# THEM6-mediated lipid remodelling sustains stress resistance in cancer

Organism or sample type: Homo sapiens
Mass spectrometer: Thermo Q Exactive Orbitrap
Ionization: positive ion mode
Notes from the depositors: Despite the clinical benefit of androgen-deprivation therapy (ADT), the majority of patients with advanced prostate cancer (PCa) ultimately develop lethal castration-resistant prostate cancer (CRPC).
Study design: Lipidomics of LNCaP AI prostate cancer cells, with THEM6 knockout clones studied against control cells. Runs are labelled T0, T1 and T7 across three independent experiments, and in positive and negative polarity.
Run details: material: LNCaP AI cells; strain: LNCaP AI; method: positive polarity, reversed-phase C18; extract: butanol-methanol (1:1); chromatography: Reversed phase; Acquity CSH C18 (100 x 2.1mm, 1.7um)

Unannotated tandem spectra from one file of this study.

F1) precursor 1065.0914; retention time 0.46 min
abundant: 441.273 / 773.275 / 912.750

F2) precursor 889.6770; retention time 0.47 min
abundant: 441.272 / 444.291 / 459.280 / 541.909 / 679.420 / 846.318

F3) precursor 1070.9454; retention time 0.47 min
abundant: 432.284 / 502.326 / 531.339 / 537.839 / 540.298 / 733.057 / 810.509

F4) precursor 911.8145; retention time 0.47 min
abundant: 590.372 / 621.462 / 714.883 / 784.496

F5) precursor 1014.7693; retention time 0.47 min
abundant: 441.270 / 485.299 / 810.512 / 872.541 | less abundant: 458.293 / 459.284 / 619.622 / 723.447 / 766.479 / 854.527 / 898.562

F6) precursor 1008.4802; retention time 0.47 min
abundant: 441.270 / 503.315 / 547.337 / 573.350 / 591.364 / 596.562 / 617.374 / 635.395 / 679.410 / 723.450 / 740.463 / 943.600 / 964.088

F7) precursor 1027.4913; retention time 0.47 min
abundant: 415.257 / 441.272 / 503.311 / 540.429 / 546.344 / 635.387 / 700.777 / 722.449 / 723.438 / 740.465 / 810.500 / 943.585 / 960.594 / 986.614 / 987.604

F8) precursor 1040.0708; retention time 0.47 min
abundant: 442.274 / 485.301

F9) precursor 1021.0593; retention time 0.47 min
abundant: 402.001 / 415.258 / 441.270 / 447.885 / 485.297 / 511.602 / 546.349 / 828.520 / 855.529

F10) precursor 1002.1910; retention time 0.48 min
abundant: 414.269 / 415.259 / 441.269 / 485.298 / 503.306 / 547.336 / 573.349 / 617.380 / 620.875 / 678.436 / 811.514 / 873.557 / 879.043 / 960.605 / 987.599

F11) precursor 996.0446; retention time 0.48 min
abundant: 415.257 / 441.268 / 458.297 / 485.304 / 562.351 / 590.373 / 659.798 / 661.403 / 811.518 / 811.657 / 980.866

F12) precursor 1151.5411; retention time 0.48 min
abundant: 407.716 / 441.271 / 443.831 / 573.351 / 590.377 / 615.357 / 661.402 / 723.445 / 789.215 / 943.096 / 1074.657 / 1082.183 / 1092.669 / 1118.702

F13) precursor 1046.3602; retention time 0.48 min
abundant: 408.564 / 853.378

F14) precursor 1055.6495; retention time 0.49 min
abundant: 414.271 / 415.257 / 441.270 / 485.298 / 502.321 / 529.326 / 547.342 / 590.372 / 617.380 / 661.397 / 723.442 / 749.462 / 766.490 / 768.487 / 784.491 / 854.537 / 855.524 / 872.537 / 898.570 / 916.563 / 943.579 / 960.606 / 986.611 / 1004.625 / 1048.660

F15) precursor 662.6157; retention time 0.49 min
abundant: 415.256 / 459.282 / 547.333 / 591.364 / 635.389 | less abundant: 485.304 / 503.306 / 540.599 / 564.368 / 652.417

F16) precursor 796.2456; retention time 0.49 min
abundant: 415.256 / 441.272 / 459.282 / 485.296 / 503.305 / 591.358 / 635.394 / 679.416 / 696.433 / 699.592 / 767.472 | less abundant: 412.182 / 546.351 / 666.437 / 693.346 / 723.446

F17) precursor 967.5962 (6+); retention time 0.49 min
abundant: 397.243 / 441.270 / 1004.633 / 1119.693 / 1136.709 / 1339.832 | less abundant: 398.247 / 409.423 / 415.256 / 477.670 / 485.295 / 503.310 / 594.522 / 811.502 / 1050.674 / 1074.673 / 1163.699 / 1180.724 / 1234.224 / 1356.859 / 1449.322 / 1478.030

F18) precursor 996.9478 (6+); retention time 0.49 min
abundant: 414.266 / 441.271 / 458.297 / 459.284 / 485.301 / 503.311 / 529.322 / 532.334 / 547.333 / 635.393 / 722.456 / 850.519 / 961.604 / 1049.674 / 1075.661 / 1092.694 / 1118.688 / 1119.671 / 1136.713 / 1226.766 / 1268.793 / 1313.811 / 1357.818 / 1488.907 / 1489.901 / 1627.140 / 1891.204 / 3567.164

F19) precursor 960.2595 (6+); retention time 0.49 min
abundant: 397.244 / 987.619 / 1392.383 / 1998.834 / 3818.492 | less abundant: 395.226 / 503.306 / 606.861 / 634.398 / 642.909 / 669.827 / 723.442

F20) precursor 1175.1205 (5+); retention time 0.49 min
abundant: 441.272 / 485.294 / 529.321 / 585.827 / 746.665 / 916.567 / 1118.709 / 1158.294 / 2379.003 / 3346.903 / 3584.787 / 4320.709 / 4915.934

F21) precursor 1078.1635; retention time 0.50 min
abundant: 441.270 / 459.282 / 485.295 / 502.323 / 503.032 / 503.306 / 529.321 / 573.349 / 575.364 / 634.411 / 635.393 / 661.410 / 678.430 / 679.422 / 696.435 / 722.461 / 767.478 / 810.502 / 811.504 / 872.552 / 960.607 / 1004.627 / 1030.635 / 1031.629 / 1032.631 / 1074.660 | less abundant: 443.282 / 840.535

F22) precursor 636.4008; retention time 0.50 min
abundant: 415.252 / 459.282 / 503.311 / 547.337 / 591.364 | less abundant: 416.260 / 432.283 / 441.270 / 458.292 / 460.284 / 485.297 / 504.311 / 518.319 / 520.336 / 529.326 / 564.364 / 606.374 / 608.390 / 636.393

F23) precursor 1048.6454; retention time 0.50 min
abundant: 414.272 / 415.257 / 441.272 / 459.280 / 485.296 / 502.326 / 546.354 / 573.353 / 617.379 / 722.461 / 872.542 / 899.558 / 987.606 / 1004.624 / 1030.637 / 1031.645 / 1048.648 | less abundant: 442.278 / 503.311 / 635.393 / 661.422 / 774.189 / 942.596

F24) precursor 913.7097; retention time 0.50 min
abundant: 415.256 / 441.271 / 459.283 / 502.323 / 529.327 / 546.350 / 548.341 / 679.420 / 723.441 / 740.473 / 872.550 / 899.558 | less abundant: 476.044 / 485.297 / 505.954 / 573.350 / 588.361 / 591.363 / 634.401 / 696.448 / 766.478 / 767.468

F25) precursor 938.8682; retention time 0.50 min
abundant: 415.255 / 441.270 / 458.296 / 459.284 / 485.297 / 503.309 / 520.338 / 529.323 / 547.333 / 590.377 / 591.365 / 652.418 / 661.398 / 670.418 / 679.424 / 705.429 / 722.458 / 740.468 / 767.473 / 782.481 / 784.489 / 810.510 / 855.530 / 898.559 / 899.566

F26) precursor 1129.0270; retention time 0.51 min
abundant: 437.058 / 441.273 / 560.762 / 665.915 / 671.633 / 1031.630 / 1097.646

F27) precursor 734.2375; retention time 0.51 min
abundant: 415.253 / 459.284 / 541.622 / 591.365 / 679.413 / 723.441

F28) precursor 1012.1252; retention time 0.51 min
abundant: 414.270 / 415.257 / 441.272 / 459.287 / 529.323 / 561.625 / 591.357 / 606.365 / 617.380 / 634.398 / 635.392 / 696.437 / 855.532 / 942.329 / 960.601 / 1004.635 / 1009.284

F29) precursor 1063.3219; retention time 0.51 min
abundant: 414.268 / 415.255 / 441.270 / 485.296 / 502.323 / 529.318 / 722.451 / 942.582 / 986.623 / 987.598 / 1004.625 / 1030.647 / 1031.642 | less abundant: 516.824 / 564.355

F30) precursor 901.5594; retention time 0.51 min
abundant: 415.258 / 439.254 / 441.273 / 459.283 / 485.293 / 503.310 / 529.324 / 530.326 / 547.337 / 591.365 / 617.380 / 722.455 / 723.448 / 766.485 / 767.465 / 811.516 / 855.536 / 872.545 / 898.559 / 899.558 | less abundant: 458.784 / 661.404

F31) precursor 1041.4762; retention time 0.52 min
abundant: 441.269 / 454.380 / 458.299 / 485.299 / 529.324 / 546.355 / 591.369 / 634.408 / 663.418 / 723.445 / 854.542 / 899.564 / 943.578 / 960.606 / 1004.622

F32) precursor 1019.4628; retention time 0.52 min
abundant: 415.256 / 421.879 / 441.271 / 458.299 / 459.280 / 485.302 / 503.311 / 547.339 / 590.371 / 625.067 / 661.409 / 685.551 / 705.441 / 832.485 / 899.551 / 942.587 / 960.603 / 963.641

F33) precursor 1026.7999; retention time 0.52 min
abundant: 414.272 / 415.258 / 441.271 / 485.294 / 503.310 / 529.325 / 546.348 / 590.376 / 617.375 / 679.417 / 766.480 / 784.485 / 965.489 / 987.596 | less abundant: 451.153 / 541.825 / 573.351

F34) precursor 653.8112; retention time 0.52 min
abundant: 415.257 / 441.271 / 450.977 / 454.124 / 459.282 / 503.310 / 547.335 / 591.363 | less abundant: 616.050

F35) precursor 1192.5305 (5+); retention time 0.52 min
abundant: 704.951 / 1031.638 / 1071.073 / 1796.896 / 4262.881

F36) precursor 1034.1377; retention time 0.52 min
abundant: 426.992 | less abundant: 414.273 / 529.322 / 547.331 / 960.595 / 986.612 | low abundance: 415.256 / 441.275 / 458.295 / 463.992 / 485.298 / 503.308 / 594.129 / 634.404 / 652.415 / 661.402 / 695.439 / 766.983 / 810.500 / 828.524 / 872.553 / 882.522

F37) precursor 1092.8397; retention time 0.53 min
abundant: 415.258 / 441.270 / 454.444 / 502.322 / 828.533

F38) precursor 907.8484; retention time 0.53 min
abundant: 463.092 / 472.298 / 503.305 / 555.598 / 679.412 / 822.306

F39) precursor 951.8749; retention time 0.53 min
abundant: 415.258 / 547.331 / 597.107 / 638.159 / 724.942 / 810.505 / 898.538 / 942.574

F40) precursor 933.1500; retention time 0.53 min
abundant: 403.795 / 415.254 / 547.336 / 573.353 / 687.188

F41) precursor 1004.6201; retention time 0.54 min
abundant: 441.275 / 529.321 / 540.523 / 556.609 / 648.841 / 805.550

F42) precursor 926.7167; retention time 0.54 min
abundant: 441.271 / 529.320 / 754.505 / 810.508

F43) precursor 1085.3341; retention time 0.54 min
abundant: 479.485 / 485.299 / 593.482

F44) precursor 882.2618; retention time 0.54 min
abundant: 438.991 / 701.219 / 776.507

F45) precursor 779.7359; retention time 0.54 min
abundant: 402.551 / 741.973

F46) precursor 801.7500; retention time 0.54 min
abundant: 427.097 / 441.154 / 449.295 / 569.875 / 677.426 / 717.232

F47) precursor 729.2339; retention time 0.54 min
abundant: 440.786 / 457.261 / 464.941 / 512.749 / 593.843

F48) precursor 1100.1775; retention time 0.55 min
abundant: 592.790 / 618.539 / 1057.651 / 1074.665

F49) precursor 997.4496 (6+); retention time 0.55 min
abundant: 434.543 / 563.948 / 571.613 / 590.633 / 733.989 / 853.685 / 1050.328 / 1784.609 / 2596.940 / 3742.570 / 3817.856

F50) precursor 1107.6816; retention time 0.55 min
abundant: 405.648 / 507.460 / 703.187 / 876.846

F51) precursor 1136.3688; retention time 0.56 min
abundant: 415.943 / 541.443 / 578.880
